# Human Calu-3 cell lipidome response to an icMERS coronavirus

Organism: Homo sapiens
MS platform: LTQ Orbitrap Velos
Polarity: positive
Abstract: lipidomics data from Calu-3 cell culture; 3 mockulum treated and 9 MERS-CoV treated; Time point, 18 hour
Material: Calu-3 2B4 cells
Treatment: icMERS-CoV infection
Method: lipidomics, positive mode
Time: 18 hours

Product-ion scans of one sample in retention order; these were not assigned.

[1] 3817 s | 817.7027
183.995, 1000
184.987, 243
185.985, 87
376.453, 18
377.453, 10
757.784, 17
758.613, 18
798.889, 20
799.810, 259
800.819, 12

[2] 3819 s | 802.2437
184.008, 1000
184.994, 70
505.416, 14
561.491, 10
660.729, 24
661.691, 59
742.646, 12
759.610, 20
783.896, 46
784.815, 13

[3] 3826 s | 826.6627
184.006, 1000
627.662, 203
645.774, 277
646.761, 576
663.767, 103
664.759, 294
685.725, 171
766.729, 348
767.708, 981
783.698, 124

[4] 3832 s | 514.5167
191.109, 56
440.482, 85
455.358, 89
456.402, 113
458.497, 103
484.475, 93
496.378, 344
497.468, 1000
498.195, 55
514.513, 817

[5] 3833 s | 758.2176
184.073, 1000
221.084, 340
281.051, 744
299.061, 450
339.289, 852
341.017, 447
355.069, 407
367.320, 687
395.351, 500
415.036, 486

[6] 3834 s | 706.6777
184.073, 1000
185.077, 36
270.317, 16
327.078, 325
328.081, 182
453.218, 538
454.222, 631
512.891, 15
579.359, 344
580.362, 859

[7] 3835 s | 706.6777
183.981, 81
453.252, 53
454.298, 51
579.431, 425
580.448, 1000
581.439, 46
630.655, 43
648.690, 47
688.698, 110
689.650, 34

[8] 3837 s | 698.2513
147.066, 171
149.045, 428
207.032, 241
221.084, 1000
225.043, 528
239.095, 261
281.051, 418
295.103, 362
299.061, 239
369.122, 151

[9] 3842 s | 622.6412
296.347, 37
310.358, 61
337.406, 72
352.425, 71
366.416, 48
603.930, 77
604.740, 1000
605.716, 219

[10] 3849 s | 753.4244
339.959, 228
361.349, 369
379.348, 1000
380.374, 20
392.288, 29
393.292, 21
697.576, 45
709.626, 18
735.011, 31
736.240, 234

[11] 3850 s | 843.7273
183.951, 1000
185.041, 16
718.733, 23
719.756, 35
783.722, 40
784.780, 24
825.010, 23
825.831, 133

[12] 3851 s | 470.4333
329.310, 1000
330.336, 202
440.005, 181
451.538, 275

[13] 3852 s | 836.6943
363.349, 156
446.416, 46
474.457, 1000
475.426, 52
476.449, 35
651.622, 114
653.756, 34
695.839, 185
777.701, 317
818.768, 137

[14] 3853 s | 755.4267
340.065, 227
341.097, 84
341.973, 203
361.337, 366
363.368, 299
379.371, 1000
380.395, 580
381.437, 742
737.711, 184
738.477, 467

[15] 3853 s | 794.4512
120.966, 54
146.982, 121
164.008, 86
184.073, 1000
185.077, 30
264.268, 40
307.299, 28
589.555, 37
735.529, 119
751.561, 86

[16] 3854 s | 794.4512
183.957, 300
521.579, 63
653.641, 145
669.674, 78
670.756, 63
696.599, 64
734.668, 100
735.603, 1000
751.623, 725
776.765, 131

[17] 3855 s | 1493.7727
891.604, 1000
1096.610, 366
1167.797, 332
1180.032, 492
1322.229, 393
1408.675, 452
1433.815, 826
1476.120, 340
1476.861, 357
1485.336, 576

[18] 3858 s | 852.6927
184.014, 166
425.504, 19
711.732, 1000
712.361, 30
792.708, 102
793.695, 70

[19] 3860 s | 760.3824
125.000, 11
184.073, 1000
760.385, 215

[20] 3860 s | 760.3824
184.025, 1000
505.177, 48
741.786, 91

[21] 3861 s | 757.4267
342.076, 340
343.058, 183
363.437, 704
573.620, 211
693.240, 175
697.611, 604
698.569, 201
736.691, 169
739.952, 1000
740.644, 467

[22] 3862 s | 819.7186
184.029, 1000
185.010, 280
186.001, 102
687.713, 11
745.899, 18
759.835, 58
760.677, 19
800.941, 13
801.818, 147

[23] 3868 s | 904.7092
183.957, 1000
711.043, 123
763.702, 74
822.916, 76
844.697, 343
845.794, 238
846.832, 80
886.236, 139
887.095, 247
887.868, 152

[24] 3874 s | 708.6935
184.073, 711
455.223, 433
495.265, 314
514.888, 437
540.888, 245
551.327, 519
581.365, 534
582.370, 1000
607.393, 298
622.807, 409

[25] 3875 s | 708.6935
563.715, 213
581.480, 569
582.515, 839
585.683, 171
650.806, 387
653.680, 478
663.547, 661
667.469, 195
690.678, 1000
691.700, 819

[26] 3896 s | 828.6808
183.991, 1000
564.593, 13
645.683, 13
666.772, 83
687.709, 323
768.714, 20
769.668, 20
809.873, 15
810.858, 43
811.776, 14

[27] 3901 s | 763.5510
95.085, 42
100.112, 216
109.101, 34
125.000, 62
146.982, 27
184.073, 1000
185.077, 227
186.078, 119
496.268, 45
667.240, 28

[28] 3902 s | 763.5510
184.020, 1000
407.423, 653
437.499, 359
578.719, 423
621.728, 245
622.744, 961
664.592, 284
703.733, 338
744.865, 441
745.811, 915

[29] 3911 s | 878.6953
184.017, 1000
592.600, 33
737.731, 165
755.660, 34
796.757, 51
817.796, 70
818.793, 525
819.780, 504
860.057, 30
860.932, 72

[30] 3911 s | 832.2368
149.045, 247
221.084, 472
225.043, 145
281.051, 454
285.010, 155
299.061, 290
341.018, 260
355.070, 1000
359.028, 159
415.037, 232

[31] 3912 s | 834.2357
149.045, 488
221.084, 672
225.042, 219
281.051, 587
283.048, 229
299.061, 362
341.017, 243
355.069, 1000
356.070, 493
357.067, 699

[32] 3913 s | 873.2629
184.052, 384
599.665, 387
618.902, 157
687.818, 220
813.099, 436
813.816, 594
814.789, 374
829.669, 157
854.928, 1000
855.873, 669

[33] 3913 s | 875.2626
601.613, 81
689.695, 120
691.745, 42
733.595, 43
751.687, 50
815.604, 1000
816.673, 519
831.681, 73
856.810, 99
857.869, 88

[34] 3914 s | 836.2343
149.045, 485
221.084, 552
223.080, 361
281.051, 410
283.048, 439
343.015, 286
355.069, 547
356.070, 539
357.067, 1000
358.067, 366

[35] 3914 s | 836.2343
281.073, 167
283.085, 219
355.130, 501
356.133, 501
357.113, 1000
358.104, 337
359.108, 276
505.227, 147
792.739, 373
793.724, 163

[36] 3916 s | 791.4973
183.981, 94
322.011, 184
417.450, 492
435.423, 1000
605.614, 146
606.631, 677
649.725, 104
667.678, 73
773.909, 112
774.565, 102

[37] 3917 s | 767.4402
340.013, 212
375.393, 380
393.390, 1000
620.673, 81
669.612, 120
707.602, 182
708.755, 163
749.026, 82
749.839, 195
750.496, 167

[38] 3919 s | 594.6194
239.198, 490
267.274, 912
295.302, 1000
300.344, 147
323.352, 585
328.371, 213
356.419, 124
536.651, 279
576.707, 342
577.633, 126

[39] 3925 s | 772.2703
147.066, 105
149.045, 263
184.073, 1000
207.032, 149
221.084, 676
225.043, 334
239.095, 176
281.051, 261
295.103, 153
299.061, 158

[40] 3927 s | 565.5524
281.263, 554
309.304, 665
327.328, 214
351.425, 241
379.403, 306
407.457, 483
435.456, 376
546.672, 328
547.597, 1000
548.534, 231

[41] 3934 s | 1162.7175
555.364, 188
581.474, 458
755.725, 209
813.429, 185
1078.196, 231
1104.096, 247
1106.121, 236
1128.035, 204
1145.379, 338
1146.081, 1000

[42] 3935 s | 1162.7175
572.559, 687
573.553, 513
574.702, 411
601.669, 468
638.503, 595
857.062, 442
1103.023, 1000
1144.421, 852
1145.098, 845
1154.323, 765

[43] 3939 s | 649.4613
347.223, 48
348.219, 49
385.324, 62
386.293, 98
441.422, 455
442.374, 1000
443.338, 193
591.513, 41
592.500, 355
593.484, 116

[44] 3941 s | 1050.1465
268.300, 24
269.303, 16
296.331, 20
297.334, 16
507.568, 16
524.576, 479
525.579, 1000
526.582, 583
527.585, 65

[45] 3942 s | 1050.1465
524.935, 780
525.696, 1000
526.521, 316

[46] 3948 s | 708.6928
563.688, 180
648.659, 224
650.690, 261
653.110, 397
653.727, 568
663.523, 344
667.312, 191
690.766, 1000
691.701, 696
693.448, 373

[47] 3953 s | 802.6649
183.957, 1000
184.796, 23
603.586, 16
661.681, 156
741.732, 15
742.682, 23
759.609, 21
783.837, 43
784.796, 63
785.680, 16

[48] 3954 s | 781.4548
291.208, 13
305.293, 11
333.325, 12
339.970, 193
389.407, 424
407.386, 1000
408.387, 14
656.670, 12
763.254, 29
764.365, 151

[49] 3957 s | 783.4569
340.024, 234
389.427, 330
390.445, 458
391.426, 164
407.401, 778
408.439, 1000
409.431, 411
723.552, 301
765.552, 285
766.451, 177

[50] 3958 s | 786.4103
109.100, 18
184.073, 1000
313.274, 29
339.289, 107
367.316, 29
392.293, 38
395.351, 204
448.354, 22
451.454, 26
786.414, 684

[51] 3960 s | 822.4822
183.979, 651
521.441, 88
551.559, 60
639.759, 68
681.694, 88
762.626, 107
763.593, 1000
764.713, 63
779.697, 448
804.904, 291

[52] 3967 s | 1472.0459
575.647, 107
601.574, 106
851.491, 82
853.524, 550
869.615, 176
871.530, 912
879.549, 633
881.612, 88
897.507, 1000
899.583, 152

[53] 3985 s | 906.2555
149.045, 262
184.073, 1000
221.084, 480
225.043, 212
281.051, 339
299.061, 210
341.018, 539
355.070, 681
359.028, 352
429.088, 226

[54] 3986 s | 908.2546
149.045, 410
184.073, 1000
221.084, 688
225.043, 302
281.051, 424
341.017, 616
355.069, 702
356.070, 340
357.067, 389
359.028, 335

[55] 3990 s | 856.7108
183.989, 1000
184.866, 21
592.651, 24
599.648, 17
715.775, 103
796.845, 31
797.789, 23
798.819, 19
837.929, 33
839.009, 64

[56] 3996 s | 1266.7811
629.656, 259
684.720, 250
939.977, 228
1064.224, 281
1180.202, 219
1207.142, 228
1208.128, 696
1232.197, 221
1249.316, 680
1250.217, 1000

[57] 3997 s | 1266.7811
628.689, 236
629.561, 586
656.640, 226
684.588, 335
1027.028, 237
1207.166, 408
1222.959, 253
1235.019, 259
1248.400, 1000
1249.119, 761

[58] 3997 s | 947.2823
100.112, 76
184.073, 1000
285.959, 74
309.155, 56
370.243, 94
663.478, 65
664.499, 190
689.515, 59
747.666, 64
900.764, 59

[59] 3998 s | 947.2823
550.716, 135
865.893, 311
886.735, 186
887.887, 367
888.828, 327
889.735, 190
910.833, 125
911.930, 247
928.909, 892
929.921, 1000

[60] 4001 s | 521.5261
163.138, 376
223.235, 380
237.229, 490
265.298, 392
279.283, 428
293.293, 389
321.400, 375
335.400, 445
468.203, 1000
503.664, 608

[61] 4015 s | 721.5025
100.112, 13
109.101, 19
125.000, 16
184.073, 1000
185.077, 120
186.077, 12
259.133, 18
343.054, 27
469.193, 44
595.333, 15

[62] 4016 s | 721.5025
183.995, 547
595.488, 433
660.951, 106
661.572, 278
662.647, 105
663.614, 245
685.827, 157
702.763, 518
703.698, 1000
704.654, 347

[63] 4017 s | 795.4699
95.085, 41
109.101, 38
111.116, 27
125.000, 37
146.982, 244
184.073, 1000
185.077, 69
258.965, 42
343.184, 25
738.606, 30

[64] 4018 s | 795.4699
183.976, 361
421.458, 353
648.830, 625
670.795, 418
735.657, 1000
736.666, 558
738.746, 333
739.754, 285
776.939, 263
777.849, 655

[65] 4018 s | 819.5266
95.085, 29
97.101, 84
111.117, 48
125.000, 24
146.982, 465
184.073, 1000
185.077, 172
186.078, 67
673.648, 198
695.630, 142

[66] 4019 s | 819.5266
184.037, 154
463.471, 130
634.672, 188
673.730, 646
695.692, 1000
721.758, 67
759.680, 93
760.652, 97
800.967, 74
801.864, 203

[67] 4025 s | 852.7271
97.101, 52
146.982, 640
164.008, 47
184.073, 987
577.518, 203
647.632, 549
669.615, 298
689.643, 49
711.626, 50
793.606, 1000

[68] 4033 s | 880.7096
183.952, 520
580.534, 61
581.503, 64
604.592, 78
605.582, 109
819.716, 104
820.715, 1000
821.690, 862
862.947, 68
863.876, 41

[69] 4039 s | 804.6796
183.966, 1000
605.566, 246
663.571, 67
743.766, 54
744.775, 58
745.664, 48
768.865, 42
785.898, 72
786.796, 123
787.687, 58

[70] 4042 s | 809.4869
305.292, 14
319.319, 16
321.276, 13
333.299, 14
339.980, 165
417.451, 498
435.411, 1000
436.039, 18
791.654, 39
792.499, 108

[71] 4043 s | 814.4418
125.000, 27
184.073, 1000
185.077, 25
339.289, 244
340.293, 24
395.351, 37
423.383, 94
451.415, 22
476.385, 47
814.444, 183

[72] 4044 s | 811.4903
339.945, 187
417.453, 309
418.436, 497
419.431, 139
435.491, 555
436.448, 1000
437.440, 267
751.611, 278
752.646, 125
793.334, 453

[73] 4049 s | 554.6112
283.319, 18
296.332, 382
297.335, 491
298.338, 64
300.326, 45
301.330, 55
535.602, 250
536.604, 67
554.614, 1000

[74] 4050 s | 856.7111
183.983, 1000
592.535, 30
673.636, 12
796.745, 32
797.791, 16
798.848, 11
837.924, 20
838.903, 42

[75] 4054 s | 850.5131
146.982, 264
184.073, 1000
274.968, 42
398.996, 54
399.995, 82
400.997, 162
645.617, 116
667.601, 112
674.948, 80
791.592, 282

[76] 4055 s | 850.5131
184.008, 86
576.658, 49
667.740, 41
790.790, 51
791.725, 1000
792.666, 47
807.781, 77
831.959, 64
832.841, 120
833.870, 53

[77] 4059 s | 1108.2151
296.331, 28
297.335, 45
298.338, 21
535.601, 13
536.603, 17
552.609, 163
553.612, 650
554.614, 1000
555.617, 700
556.620, 199

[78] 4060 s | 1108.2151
553.090, 311
554.022, 1000
554.793, 843
555.592, 411
556.534, 93

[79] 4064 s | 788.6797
125.000, 43
184.073, 1000
185.077, 15
296.331, 207
300.326, 21
534.597, 62
552.607, 920

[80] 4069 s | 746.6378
125.000, 21
184.073, 1000
185.077, 10

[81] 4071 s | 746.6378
184.007, 194
552.729, 1000
553.549, 14
605.634, 88
686.916, 17
688.753, 14
703.594, 33
727.886, 29
728.870, 80
729.867, 11

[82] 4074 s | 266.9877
123.064, 111
168.991, 318
207.033, 244
209.079, 115
221.145, 96
225.066, 89
231.131, 138
248.165, 445
249.111, 1000
250.194, 88

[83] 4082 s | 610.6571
300.330, 286
301.325, 357
302.344, 114
355.041, 1000
356.226, 454
357.377, 325
552.502, 85
591.763, 263
592.680, 426
593.534, 289

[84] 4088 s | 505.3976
319.076, 67
445.366, 117
447.327, 190
463.414, 66
469.502, 82
486.664, 148
487.536, 1000
488.475, 225
496.340, 62
497.102, 98

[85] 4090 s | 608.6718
282.349, 77
300.357, 1000
357.434, 98
550.741, 60
551.564, 74
552.456, 322
576.723, 75
589.832, 49
590.760, 808
591.591, 394

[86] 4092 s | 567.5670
282.315, 240
283.319, 51
296.331, 135
300.326, 1000
301.329, 196
310.347, 133
536.577, 50
548.612, 124
549.615, 50

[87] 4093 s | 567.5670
268.333, 87
282.342, 219
296.353, 109
300.357, 1000
301.356, 236
495.544, 78
536.685, 70
548.752, 395
549.692, 681
550.672, 85

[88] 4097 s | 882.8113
183.980, 987
479.508, 425
508.556, 547
580.536, 425
581.497, 513
606.616, 856
607.608, 1000
792.787, 988
864.937, 836
865.732, 983

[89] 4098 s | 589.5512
151.097, 49
179.072, 59
501.514, 59
515.515, 60
529.455, 139
531.456, 102
553.628, 82
570.937, 110
571.607, 1000
572.640, 172

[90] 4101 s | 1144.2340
203.226, 300
288.238, 368
310.964, 331
485.550, 302
552.600, 490
566.619, 753
578.624, 1000
592.634, 927
733.202, 351
996.629, 303

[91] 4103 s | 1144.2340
552.750, 434
566.744, 812
578.783, 727
583.572, 187
592.763, 1000
891.786, 165
1084.067, 681
1086.066, 324
1126.121, 909
1127.049, 252

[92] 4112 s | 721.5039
184.001, 642
595.457, 370
648.744, 177
661.628, 420
662.623, 200
663.636, 375
685.822, 271
702.853, 679
703.790, 1000
704.695, 324

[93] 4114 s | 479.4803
389.320, 90
405.398, 252
407.422, 119
419.272, 160
421.249, 197
425.429, 1000
443.485, 122
461.426, 643
462.376, 281
479.484, 835

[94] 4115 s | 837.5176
340.034, 152
347.422, 18
361.438, 17
444.704, 21
462.365, 34
463.535, 1000
777.767, 22
778.742, 110
818.917, 17
820.332, 129

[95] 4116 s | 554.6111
296.332, 320
297.335, 420
298.338, 50
300.326, 37
301.330, 49
535.602, 231
536.605, 54
554.614, 1000

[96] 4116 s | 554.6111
296.598, 284
297.574, 317
535.901, 1000

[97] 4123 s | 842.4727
495.488, 331
521.521, 1000
569.546, 166
571.533, 86
575.591, 85
597.579, 262
625.621, 214
823.880, 92
825.124, 187
825.803, 844

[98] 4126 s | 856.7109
183.996, 1000
592.669, 23
601.691, 36
771.765, 158
796.831, 39
797.746, 29
798.866, 66
838.009, 61
838.960, 113
839.842, 86

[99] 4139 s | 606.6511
228.188, 104
284.299, 978
300.333, 220
340.384, 1000
356.428, 421
368.314, 92
548.536, 43
587.936, 47
588.705, 389
589.690, 170

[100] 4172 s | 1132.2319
296.331, 68
297.334, 34
535.600, 20
552.608, 811
553.611, 935
554.614, 203
563.632, 20
580.638, 808
581.642, 1000
582.645, 230
